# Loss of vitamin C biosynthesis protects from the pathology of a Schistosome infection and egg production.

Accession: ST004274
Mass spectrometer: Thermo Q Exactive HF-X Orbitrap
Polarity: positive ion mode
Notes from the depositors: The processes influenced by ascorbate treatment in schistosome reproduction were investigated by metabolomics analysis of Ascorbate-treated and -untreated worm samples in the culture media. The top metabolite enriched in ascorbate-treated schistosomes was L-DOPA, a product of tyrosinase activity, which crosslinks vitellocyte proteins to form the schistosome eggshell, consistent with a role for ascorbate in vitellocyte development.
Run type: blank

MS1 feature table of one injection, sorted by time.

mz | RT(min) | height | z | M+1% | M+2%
105.070 | 12.34 | 4.9e4 | - | - | -
89.107 | 12.34 | 4.8e4 | - | - | -
165.065 | 12.34 | 4.4e4 | - | - | -
250.038 | 12.36 | 4.5e4 | - | - | -
421.173 | 12.38 | 8.8e4 | - | - | -
94.045 | 12.38 | 4.0e4 | - | - | -
246.169 | 12.38 | 3.9e4 | - | - | -
171.112 | 12.40 | 1.2e6 | - | - | -
150.112 | 12.40 | 8.8e4 | - | - | -
118.064 | 12.40 | 8.3e4 | - | - | -
151.096 | 12.40 | 7.0e4 | - | - | -
152.082 | 12.40 | 4.3e4 | - | - | -
199.001 | 12.40 | 4.2e4 | - | - | -
184.919 | 12.40 | 3.7e4 | - | - | -
163.075 | 12.40 | 3.7e4 | - | - | -
195.122 | 12.42 | 1.0e5 | - | - | -
333.168 | 12.42 | 8.6e4 | - | - | -
166.086 | 12.42 | 8.1e4 | - | - | -
430.090 | 12.42 | 7.7e4 | - | - | -
100.039 | 12.42 | 5.4e4 | - | - | -
625.235 | 12.42 | 5.0e4 | - | - | -
215.094 | 12.42 | 4.8e4 | - | - | -
170.136 | 12.42 | 4.7e4 | - | - | -
241.154 | 12.42 | 4.6e4 | - | - | -
128.070 | 12.44 | 2.7e5 | - | - | -
136.086 | 12.44 | 1.6e5 | - | - | -
225.381 | 12.44 | 9.9e4 | - | - | -
148.096 | 12.44 | 8.6e4 | - | - | -
157.133 | 12.44 | 7.8e4 | - | - | -
199.038 | 12.44 | 7.0e4 | - | - | -
257.148 | 12.44 | 6.7e4 | - | - | -
212.104 | 12.44 | 6.0e4 | - | - | -
173.092 | 12.44 | 5.3e4 | - | - | -
230.247 | 12.44 | 4.7e4 | - | - | -
438.839 | 12.44 | 4.7e4 | - | - | -
105.074 | 12.44 | 4.5e4 | - | - | -
156.101 | 12.44 | 4.3e4 | - | - | -
453.878 | 12.44 | 4.1e4 | - | - | -
124.075 | 12.44 | 3.6e4 | - | - | -
124.087 | 12.45 | 2.4e5 | - | - | -
